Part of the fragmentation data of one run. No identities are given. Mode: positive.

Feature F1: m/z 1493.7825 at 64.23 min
BEGIN PEAKS
413.3553; 23.0
597.7887; 20.3
637.4231; 20.6
720.7806; 60.0
722.6846; 10.7
732.9417; 31.3
734.8273; 49.9
746.6785; 24.6
748.7576; 9.1
761.1298; 24.6
788.7598; 51.9
895.6118; 100.0
897.8347; 38.1
899.9580; 12.5
902.7825; 27.5
943.9419; 24.6
1241.4688; 30.6
1358.5862; 23.6
1431.3441; 20.4
1463.0542; 42.0
1475.8699; 96.2
1493.7986; 96.5
END PEAKS

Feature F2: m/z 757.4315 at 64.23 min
BEGIN PEAKS
184.0707; 23.0
342.0603; 12.0
363.4477; 20.9
382.4048; 9.6
383.4594; 4.4
573.6668; 11.8
579.7725; 5.2
603.6392; 9.5
616.8021; 8.5
625.8866; 8.5
626.7296; 11.7
633.6213; 4.6
640.8883; 21.4
659.7309; 6.8
697.5195; 100.0
698.6625; 52.2
699.7526; 6.4
713.7878; 5.3
714.9934; 4.3
738.8586; 24.4
739.8561; 17.6
740.6267; 18.5
END PEAKS

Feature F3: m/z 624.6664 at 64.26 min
BEGIN PEAKS
312.3855; 6.3
588.7750; 8.6
606.7623; 100.0
607.7700; 36.4
END PEAKS

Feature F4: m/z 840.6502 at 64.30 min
BEGIN PEAKS
183.9970; 100.0
184.8794; 5.8
655.6696; 10.7
699.7076; 12.6
758.5066; 6.1
763.6671; 5.8
780.7675; 4.4
781.6991; 7.9
793.6509; 8.8
822.8402; 11.2
END PEAKS

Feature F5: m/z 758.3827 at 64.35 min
BEGIN PEAKS
184.0736; 100.0
190.9924; 4.1
241.8764; 4.4
274.7132; 4.9
279.7797; 4.6
292.9951; 4.0
562.7563; 4.6
734.4026; 4.3
758.3891; 22.5
END PEAKS

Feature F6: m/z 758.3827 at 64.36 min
BEGIN PEAKS
183.9752; 100.0
184.9944; 5.5
339.3665; 4.0
364.3816; 4.3
392.4282; 8.8
393.4053; 6.5
420.3863; 13.4
421.4331; 8.8
504.2957; 5.2
635.6287; 9.7
699.6548; 7.8
740.7519; 13.6
741.7531; 15.0
END PEAKS

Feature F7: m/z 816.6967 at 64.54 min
BEGIN PEAKS
184.0149; 100.0
185.0055; 23.8
185.9874; 9.2
631.6918; 6.5
757.4783; 10.7
798.7596; 26.9
END PEAKS

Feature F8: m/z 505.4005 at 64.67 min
BEGIN PEAKS
111.0864; 31.6
123.1107; 44.5
137.0853; 36.5
151.1293; 100.0
179.1649; 30.5
193.1345; 46.9
197.1714; 35.1
280.9003; 30.7
311.3798; 30.4
323.3612; 31.0
365.4022; 48.7
379.3865; 32.8
399.4278; 58.8
403.3925; 37.2
435.5139; 29.5
445.4733; 39.0
447.3590; 58.3
459.6803; 86.2
469.6662; 45.9
477.5030; 42.8
486.9763; 87.8
497.1065; 41.2
END PEAKS

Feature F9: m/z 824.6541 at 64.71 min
BEGIN PEAKS
183.9834; 100.0
641.6288; 17.8
683.7100; 13.0
765.6518; 61.7
781.6368; 11.9
806.6990; 4.2
END PEAKS

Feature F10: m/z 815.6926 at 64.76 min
BEGIN PEAKS
184.0272; 100.0
185.0048; 17.1
186.0129; 4.7
797.8409; 21.6
END PEAKS

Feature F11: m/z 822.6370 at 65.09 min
BEGIN PEAKS
183.9967; 20.7
264.2237; 14.2
292.2603; 59.0
630.7091; 4.8
642.7266; 100.0
644.7801; 18.2
660.7079; 28.9
763.7159; 8.0
END PEAKS

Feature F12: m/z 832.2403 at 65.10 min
BEGIN PEAKS
147.0656; 5.8
149.0449; 30.8
167.0555; 5.5
184.0735; 13.8
221.0845; 44.1
225.0431; 18.6
239.0950; 17.2
266.9990; 6.3
281.0512; 38.9
285.0097; 21.9
299.0619; 36.1
326.9655; 4.7
341.0177; 22.7
344.9765; 8.1
355.0702; 100.0
359.0286; 21.8
400.9847; 12.5
415.0370; 23.7
418.9945; 4.7
429.0886; 6.2
END PEAKS

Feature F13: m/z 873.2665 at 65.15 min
BEGIN PEAKS
184.0098; 56.8
492.5491; 5.0
506.3943; 4.9
590.4915; 4.4
599.6542; 8.0
619.7714; 4.3
687.8102; 19.2
688.7418; 13.1
689.8254; 4.8
690.7129; 4.8
743.8561; 4.6
774.6940; 4.1
787.9876; 5.7
812.2551; 5.0
813.6679; 100.0
814.7267; 42.2
827.1691; 7.5
854.9545; 29.7
855.9164; 19.3
END PEAKS

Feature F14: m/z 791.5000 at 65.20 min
BEGIN PEAKS
184.0735; 100.0
185.0770; 24.1
186.0777; 11.8
END PEAKS

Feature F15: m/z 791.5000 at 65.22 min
BEGIN PEAKS
184.0004; 100.0
184.9866; 24.8
186.0068; 8.6
321.9406; 13.2
417.4666; 35.4
434.8478; 4.6
435.5009; 59.7
605.6688; 4.9
606.6713; 16.9
772.7871; 8.4
773.8340; 6.7
774.5286; 7.8
END PEAKS

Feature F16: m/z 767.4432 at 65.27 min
BEGIN PEAKS
184.0494; 7.2
340.0486; 24.2
393.3659; 100.0
566.6642; 7.7
584.5427; 4.4
601.6625; 5.0
622.7692; 4.9
626.0079; 6.4
626.7037; 43.2
636.7077; 6.8
655.5711; 5.7
669.6259; 14.6
693.8307; 6.6
707.5603; 49.7
708.5533; 26.3
709.7092; 7.5
710.6450; 10.4
711.6184; 46.1
723.4590; 4.1
748.6935; 12.2
749.8009; 64.8
750.5880; 24.7
END PEAKS

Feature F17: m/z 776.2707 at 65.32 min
BEGIN PEAKS
149.0448; 12.6
151.0416; 4.8
184.0734; 100.0
185.0770; 9.2
221.0845; 16.6
222.0849; 7.8
223.0809; 9.6
225.0432; 11.5
226.0432; 5.1
227.0393; 8.9
239.0952; 7.4
241.0917; 4.7
283.0480; 5.1
301.0587; 4.1
652.6008; 23.9
END PEAKS

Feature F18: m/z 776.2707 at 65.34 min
BEGIN PEAKS
184.0155; 34.8
185.0018; 4.8
207.0385; 4.7
221.0780; 17.9
222.1248; 10.5
223.0748; 15.5
225.1523; 6.7
283.0997; 5.5
295.0860; 8.9
296.1435; 10.3
297.1049; 16.1
298.1133; 6.5
299.1013; 6.9
369.1657; 8.3
370.2154; 12.4
371.1930; 23.4
372.1497; 9.4
373.2620; 10.2
392.3637; 5.9
652.7736; 100.0
758.0020; 5.9
759.2228; 18.6
END PEAKS

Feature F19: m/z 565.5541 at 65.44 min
BEGIN PEAKS
155.0560; 5.3
169.1236; 5.6
197.1537; 5.9
239.2227; 5.9
253.1321; 7.5
267.2555; 31.9
281.2818; 32.0
284.3325; 6.0
297.2964; 10.5
299.3127; 7.9
309.3505; 47.6
310.3835; 8.7
326.7426; 4.8
507.6721; 12.6
520.6632; 5.2
523.6049; 19.3
529.4083; 11.1
537.7480; 10.4
546.8694; 31.8
547.6620; 100.0
548.6482; 40.0
549.5128; 4.5
END PEAKS

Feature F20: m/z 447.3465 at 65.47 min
BEGIN PEAKS
85.0681; 25.9
99.0492; 19.3
141.0690; 79.9
149.0426; 7.2
289.1249; 100.0
307.2334; 36.6
END PEAKS

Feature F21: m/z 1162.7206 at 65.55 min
BEGIN PEAKS
523.8998; 37.6
528.4979; 54.9
529.7621; 38.1
536.6633; 36.6
539.1284; 16.8
604.7004; 18.0
623.7172; 27.9
695.8848; 29.9
877.0178; 25.3
878.6888; 40.1
879.9646; 22.8
896.8067; 26.0
990.2269; 18.4
1019.9559; 23.4
1077.5991; 28.3
1100.2664; 19.5
1100.9797; 29.5
1105.1488; 30.2
1111.3982; 30.5
1133.9569; 16.9
1144.7473; 82.3
1145.3678; 100.0
END PEAKS

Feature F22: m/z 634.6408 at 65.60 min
BEGIN PEAKS
252.2689; 10.2
253.2725; 12.5
264.2688; 77.7
265.2719; 100.0
266.2753; 34.4
282.2794; 19.3
283.2825; 24.8
284.2856; 8.1
616.6312; 6.7
634.6403; 6.0
END PEAKS

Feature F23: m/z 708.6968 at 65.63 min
BEGIN PEAKS
409.4099; 30.1
411.4247; 20.8
575.7088; 5.5
603.6836; 25.6
621.8934; 6.5
632.7439; 92.5
645.7297; 5.1
650.7365; 100.0
651.8096; 12.3
652.6347; 24.9
663.5401; 50.1
673.8594; 6.8
676.9354; 4.5
690.8318; 22.6
691.8497; 29.2
END PEAKS

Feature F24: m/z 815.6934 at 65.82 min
BEGIN PEAKS
183.9801; 100.0
184.9616; 14.4
797.8114; 23.5
END PEAKS

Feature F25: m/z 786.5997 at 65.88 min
BEGIN PEAKS
183.9972; 100.0
699.7548; 5.2
726.6536; 12.9
727.6896; 5.4
767.8536; 5.3
768.8888; 5.9
END PEAKS

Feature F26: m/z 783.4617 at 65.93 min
BEGIN PEAKS
184.1346; 8.3
340.0310; 22.8
341.0479; 7.0
342.0822; 12.0
389.4479; 46.9
390.4397; 36.3
391.4688; 30.6
407.4015; 100.0
408.4864; 89.7
409.4766; 72.1
599.6453; 15.0
600.7569; 5.8
723.5809; 56.9
724.6490; 29.2
764.8301; 7.9
765.6677; 23.4
766.5352; 26.4
END PEAKS

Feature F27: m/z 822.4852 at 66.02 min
BEGIN PEAKS
184.0373; 100.0
264.3132; 5.3
526.4840; 5.0
554.5695; 4.7
639.5013; 5.6
642.9151; 9.2
681.8650; 4.9
762.6985; 14.2
763.7513; 31.0
804.9824; 6.2
END PEAKS

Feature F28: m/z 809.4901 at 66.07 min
BEGIN PEAKS
124.9997; 6.5
146.9818; 29.6
184.0734; 100.0
185.0771; 5.3
586.5913; 4.4
626.5838; 65.2
750.5776; 5.9
END PEAKS

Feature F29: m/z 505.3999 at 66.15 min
BEGIN PEAKS
109.1308; 45.8
110.9259; 31.3
123.1076; 54.7
125.1386; 25.0
137.0888; 45.5
150.9642; 100.0
165.2090; 37.5
193.2095; 50.7
208.2594; 33.5
211.2561; 41.1
250.3121; 61.5
253.3185; 29.4
281.2968; 37.3
365.4500; 45.3
403.4415; 28.3
407.4959; 40.6
417.4016; 39.0
449.5387; 54.7
469.4545; 42.7
476.5661; 27.2
486.7803; 76.2
488.5827; 50.1
END PEAKS

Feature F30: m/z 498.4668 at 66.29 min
BEGIN PEAKS
240.2689; 0.8
241.2728; 0.8
268.3002; 1.1
269.3040; 1.4
296.3313; 0.6
297.3351; 1.0
479.5390; 1.7
498.4678; 100.0
END PEAKS

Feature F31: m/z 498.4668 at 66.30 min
BEGIN PEAKS
240.2968; 11.5
268.3148; 19.9
269.3318; 27.0
297.3489; 21.4
479.6771; 100.0
481.4858; 14.0
483.5914; 22.4
END PEAKS

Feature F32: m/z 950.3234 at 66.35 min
BEGIN PEAKS
124.9992; 5.2
146.9818; 4.7
149.0450; 21.4
184.0734; 82.3
207.0322; 20.0
209.0128; 9.0
221.0847; 29.2
222.0873; 7.3
223.0639; 75.3
224.0641; 17.3
225.0431; 100.0
226.0433; 23.5
239.0956; 11.7
251.0950; 56.5
252.0954; 12.7
281.0511; 19.6
282.0530; 6.8
299.0627; 16.1
300.0605; 7.7
END PEAKS

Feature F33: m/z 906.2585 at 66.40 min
BEGIN PEAKS
147.0657; 7.6
149.0450; 44.6
167.0555; 8.0
184.0735; 4.2
207.0327; 7.3
221.0846; 63.3
225.0433; 37.3
239.0952; 24.5
266.9993; 9.5
281.0514; 41.0
285.0100; 27.8
295.1035; 4.0
299.0620; 40.2
341.0180; 68.4
344.9769; 7.9
355.0705; 100.0
359.0289; 67.0
400.9852; 17.2
415.0371; 19.9
418.9959; 7.6
429.0889; 32.8
475.0039; 4.8
END PEAKS

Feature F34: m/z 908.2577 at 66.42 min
BEGIN PEAKS
149.0449; 73.2
221.0844; 90.7
222.0853; 18.0
223.0806; 17.3
225.0431; 57.1
239.0954; 29.6
281.0511; 46.6
282.0514; 17.3
285.0097; 30.2
299.0618; 44.8
300.0626; 19.4
341.0176; 68.4
342.0186; 24.0
343.0159; 34.3
355.0703; 100.0
356.0704; 50.6
357.0676; 50.6
359.0287; 65.3
360.0290; 31.9
361.0261; 39.9
429.0879; 20.3
431.0867; 18.9
END PEAKS

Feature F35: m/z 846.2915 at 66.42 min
BEGIN PEAKS
147.0658; 7.6
149.0450; 45.9
167.0556; 8.1
184.0736; 15.2
207.0327; 14.1
209.0118; 4.9
221.0847; 100.0
225.0433; 70.8
239.0953; 39.1
281.0514; 36.4
295.1033; 28.0
299.0620; 33.0
355.0705; 12.5
369.1220; 8.4
787.5618; 4.4
END PEAKS

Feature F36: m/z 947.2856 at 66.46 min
BEGIN PEAKS
492.3434; 14.4
616.8785; 11.9
639.3773; 11.7
695.4873; 20.6
753.8661; 12.0
764.5329; 13.3
785.7769; 19.3
787.2694; 17.5
810.7667; 14.5
836.7925; 14.5
853.4401; 12.8
861.8306; 80.9
862.7762; 66.4
870.9969; 24.4
886.9030; 24.3
887.8577; 73.2
888.8809; 33.0
889.8590; 17.9
902.7214; 19.9
912.0295; 11.8
929.0601; 100.0
930.0188; 66.2
END PEAKS

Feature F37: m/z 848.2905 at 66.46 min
BEGIN PEAKS
147.0658; 10.3
149.0450; 69.9
150.0439; 6.9
151.0416; 7.4
167.0556; 12.6
184.0736; 89.1
207.0325; 16.2
221.0846; 100.0
222.0851; 21.8
223.0812; 20.7
225.0433; 85.2
226.0433; 19.3
227.0393; 17.9
239.0953; 37.2
240.0959; 9.4
241.0917; 8.3
281.0514; 32.3
282.0518; 11.9
283.0486; 12.8
299.0620; 28.9
300.0623; 11.3
301.0594; 11.5
END PEAKS

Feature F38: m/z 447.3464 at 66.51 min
BEGIN PEAKS
85.0474; 26.3
99.0377; 19.8
141.0449; 83.3
148.9427; 8.6
289.1085; 100.0
307.1879; 35.4
END PEAKS

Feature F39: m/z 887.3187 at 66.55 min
BEGIN PEAKS
184.1864; 12.5
478.5190; 12.8
504.4822; 11.5
505.3729; 7.0
506.5753; 7.5
604.1300; 14.2
673.9022; 7.4
702.9824; 6.3
703.7361; 13.7
704.7333; 7.7
770.0521; 7.7
799.0891; 6.8
800.0082; 9.8
824.9321; 13.8
826.3516; 14.8
827.5344; 100.0
828.7283; 45.0
830.0626; 11.3
843.6649; 9.6
852.0477; 11.0
868.9248; 80.5
869.9263; 62.8
END PEAKS

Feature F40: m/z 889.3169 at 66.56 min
BEGIN PEAKS
95.9527; 4.2
136.9769; 5.2
146.9817; 50.0
164.9576; 4.2
184.0735; 100.0
220.9432; 5.1
319.8322; 5.6
322.9662; 4.6
393.0553; 4.7
443.7664; 5.9
451.9915; 5.7
466.4045; 5.8
481.3940; 4.6
683.5939; 11.3
684.5807; 7.3
705.5770; 36.7
706.5759; 21.3
829.5564; 7.3
END PEAKS

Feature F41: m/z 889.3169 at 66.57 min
BEGIN PEAKS
504.6523; 4.5
605.5648; 5.7
705.6996; 21.5
706.6857; 12.3
747.7392; 4.2
804.5497; 4.1
828.5724; 7.2
829.7083; 100.0
830.6315; 44.4
870.7054; 12.8
871.7074; 26.3
END PEAKS

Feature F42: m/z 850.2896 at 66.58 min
BEGIN PEAKS
184.0346; 36.9
221.0387; 11.7
222.2055; 5.1
223.0537; 5.7
292.3130; 11.7
295.1762; 7.4
296.1208; 4.4
297.1130; 12.9
369.1748; 6.1
370.2770; 6.2
371.1529; 10.4
372.1945; 4.4
373.2383; 4.3
666.9301; 8.0
667.9009; 6.4
670.8320; 18.8
709.7900; 5.1
790.7373; 100.0
791.7681; 57.7
831.8555; 4.2
833.0435; 7.7
END PEAKS

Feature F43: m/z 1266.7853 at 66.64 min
BEGIN PEAKS
311.2569; 16.3
643.4689; 14.5
663.6994; 13.1
731.6491; 14.6
780.9573; 35.6
944.8297; 17.0
997.3664; 17.4
1015.8661; 13.7
1021.2108; 16.2
1027.1243; 18.3
1053.9084; 31.5
1143.1705; 33.9
1154.9707; 14.0
1172.7368; 13.5
1179.8392; 17.2
1193.1970; 34.3
1208.1426; 44.4
1221.0533; 15.6
1224.3015; 23.0
1238.3264; 15.5
1249.5215; 57.1
1250.3730; 100.0
END PEAKS

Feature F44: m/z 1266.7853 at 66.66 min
BEGIN PEAKS
443.3801; 39.8
495.5903; 31.3
639.4186; 46.3
657.4107; 39.1
658.7834; 39.5
686.7860; 36.1
782.6441; 53.5
797.0344; 43.9
815.2744; 55.1
818.9239; 36.4
875.4451; 33.6
936.0853; 36.1
938.2171; 31.7
956.0877; 30.5
1028.1213; 29.6
1096.9364; 33.3
1114.1051; 31.5
1178.6897; 40.7
1222.4478; 33.6
1237.0907; 53.9
1248.2776; 64.8
1249.3033; 100.0
END PEAKS

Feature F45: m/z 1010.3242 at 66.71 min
BEGIN PEAKS
237.0945; 100.0
266.9003; 9.2
311.1321; 14.0
459.1868; 8.4
603.7042; 35.2
614.6950; 8.0
782.4187; 11.4
823.6895; 9.1
894.5710; 8.1
903.3847; 11.6
906.5798; 9.8
921.8798; 20.0
922.9322; 7.8
926.2112; 12.9
947.9498; 9.1
950.0881; 14.7
950.9429; 15.1
951.9398; 8.1
975.0336; 12.0
992.0936; 49.3
993.1034; 26.1
993.7393; 9.0
END PEAKS

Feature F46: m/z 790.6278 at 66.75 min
BEGIN PEAKS
183.9777; 100.0
184.9537; 14.4
605.6248; 26.6
649.7729; 4.3
666.7001; 6.7
772.7546; 5.1
END PEAKS

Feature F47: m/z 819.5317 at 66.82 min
BEGIN PEAKS
95.0851; 5.5
97.1007; 4.3
109.1012; 4.4
184.0733; 100.0
185.0769; 22.2
186.0775; 9.9
322.0142; 11.7
END PEAKS

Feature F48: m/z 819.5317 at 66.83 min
BEGIN PEAKS
184.0413; 12.1
185.0559; 5.4
322.0683; 17.5
463.5173; 100.0
634.8071; 9.6
760.6555; 26.2
800.9944; 6.8
801.9172; 15.5
802.6395; 6.2
END PEAKS

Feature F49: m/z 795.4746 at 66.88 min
BEGIN PEAKS
184.0007; 53.9
340.0856; 4.5
421.4615; 22.2
611.7752; 5.3
612.8112; 8.9
614.7281; 9.0
653.8042; 4.6
654.6932; 19.0
735.6328; 100.0
736.6982; 69.9
737.5163; 5.4
738.7206; 22.3
739.6738; 19.6
759.7927; 4.3
777.0014; 9.3
777.8605; 24.7
END PEAKS

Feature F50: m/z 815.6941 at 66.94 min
BEGIN PEAKS
184.0243; 100.0
185.0356; 11.5
759.7311; 4.1
797.8694; 23.1
END PEAKS

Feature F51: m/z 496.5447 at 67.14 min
BEGIN PEAKS
240.2516; 28.1
244.2651; 4.6
268.3080; 54.2
269.3157; 7.2
272.3355; 5.0
296.3238; 48.4
297.3245; 5.8
439.3445; 4.6
440.3686; 15.6
479.5669; 100.0
END PEAKS

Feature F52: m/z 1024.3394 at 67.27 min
BEGIN PEAKS
207.0332; 17.3
221.0654; 21.7
223.0274; 19.0
251.0448; 100.0
252.0397; 21.9
295.0874; 17.7
326.0615; 20.0
355.2026; 43.3
369.2422; 16.2
371.2090; 26.9
430.0937; 16.4
925.0409; 17.6
940.8033; 46.0
964.2317; 22.8
965.1517; 37.0
965.9446; 52.1
966.9117; 26.2
980.9753; 15.8
989.2279; 19.8
1007.2065; 68.2
1007.9479; 56.2
1008.7904; 28.5
END PEAKS

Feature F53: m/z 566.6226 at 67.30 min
BEGIN PEAKS
139.1316; 4.8
548.7594; 20.9
549.6331; 100.0
END PEAKS

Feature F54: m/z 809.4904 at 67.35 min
BEGIN PEAKS
340.0317; 19.0
417.5117; 58.0
418.4938; 5.9
435.4539; 100.0
436.4643; 9.9
750.7057; 19.7
751.6566; 9.6
792.3536; 10.9
END PEAKS

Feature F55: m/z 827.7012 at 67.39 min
BEGIN PEAKS
184.0185; 100.0
767.8450; 6.0
768.7682; 6.2
809.9814; 31.4
END PEAKS

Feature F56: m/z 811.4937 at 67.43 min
BEGIN PEAKS
146.9817; 31.6
184.0732; 100.0
185.0762; 5.6
255.0608; 4.0
340.0054; 5.2
605.5484; 5.2
627.5269; 24.5
627.5927; 11.6
628.5339; 17.1
751.4991; 12.4
751.6147; 12.6
752.5033; 9.4
752.6152; 8.4
766.4852; 4.4
END PEAKS

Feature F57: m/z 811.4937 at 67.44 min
BEGIN PEAKS
184.0291; 16.7
340.1910; 11.0
341.1537; 9.4
342.1570; 5.8
435.4550; 63.1
437.5314; 44.0
627.6779; 17.7
628.7920; 7.7
750.8539; 5.7
751.6972; 100.0
752.7743; 52.3
793.4711; 22.2
794.5265; 18.4
END PEAKS

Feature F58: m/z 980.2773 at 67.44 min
BEGIN PEAKS
147.0655; 9.9
149.0448; 77.7
167.0552; 16.6
207.0326; 9.9
221.0844; 92.3
225.0430; 61.1
239.0950; 36.3
266.9992; 12.3
281.0512; 100.0
285.0095; 32.2
295.1029; 6.4
299.0618; 92.5
326.9658; 9.2
341.0176; 85.0
344.9767; 16.1
355.0700; 96.6
359.0286; 83.2
400.9844; 17.2
415.0370; 47.0
418.9980; 5.0
429.0883; 27.1
475.0051; 8.6
END PEAKS

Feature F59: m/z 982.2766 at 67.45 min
BEGIN PEAKS
149.0450; 100.0
221.0845; 94.0
225.0434; 54.8
239.0952; 37.3
281.0514; 87.6
282.0524; 22.1
283.0487; 26.4
285.0100; 37.8
299.0619; 84.2
300.0619; 30.2
301.0576; 28.8
341.0179; 78.0
342.0180; 27.9
343.0160; 36.7
344.9781; 25.1
355.0702; 77.2
356.0706; 32.4
357.0659; 26.6
359.0280; 66.9
360.0288; 25.9
361.0243; 35.2
415.0376; 33.8
END PEAKS

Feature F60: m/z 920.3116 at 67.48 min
BEGIN PEAKS
147.0657; 10.5
149.0449; 69.9
150.0438; 9.2
167.0556; 12.5
184.0735; 19.1
207.0324; 18.3
208.0319; 4.5
209.0114; 7.9
221.0845; 100.0
222.0847; 27.0
225.0431; 98.5
226.0430; 22.8
239.0951; 42.8
240.0956; 11.2
281.0512; 36.9
282.0517; 15.1
285.0098; 7.2
295.1030; 5.5
299.0618; 36.3
300.0623; 13.2
355.0701; 5.2
END PEAKS

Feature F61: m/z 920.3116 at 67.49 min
BEGIN PEAKS
147.0657; 8.0
149.0450; 50.0
167.0556; 8.4
184.0736; 31.7
207.0326; 13.3
209.0121; 4.3
221.0846; 100.0
225.0433; 71.2
239.0952; 39.3
281.0514; 37.6
295.1034; 21.7
299.0620; 33.2
355.0705; 12.0
369.1219; 7.8
END PEAKS

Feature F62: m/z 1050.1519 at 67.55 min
BEGIN PEAKS
524.5772; 54.4
525.5803; 100.0
526.5835; 52.1
527.5869; 5.3
END PEAKS

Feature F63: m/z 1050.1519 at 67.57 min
BEGIN PEAKS
524.8904; 75.9
525.6917; 100.0
526.5648; 45.0
END PEAKS

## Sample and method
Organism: Homo sapiens
Mass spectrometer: LTQ Orbitrap Velos
Study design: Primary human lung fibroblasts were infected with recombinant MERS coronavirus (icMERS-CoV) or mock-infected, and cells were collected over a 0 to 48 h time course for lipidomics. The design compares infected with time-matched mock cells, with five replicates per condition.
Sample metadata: treatment: icMERS-CoV infection; method: lipidomics LC-MS/MS, positive mode, HSS T3, LTQ Orbitrap Velos; material: primary lung fibroblasts; time: 0 h
Study: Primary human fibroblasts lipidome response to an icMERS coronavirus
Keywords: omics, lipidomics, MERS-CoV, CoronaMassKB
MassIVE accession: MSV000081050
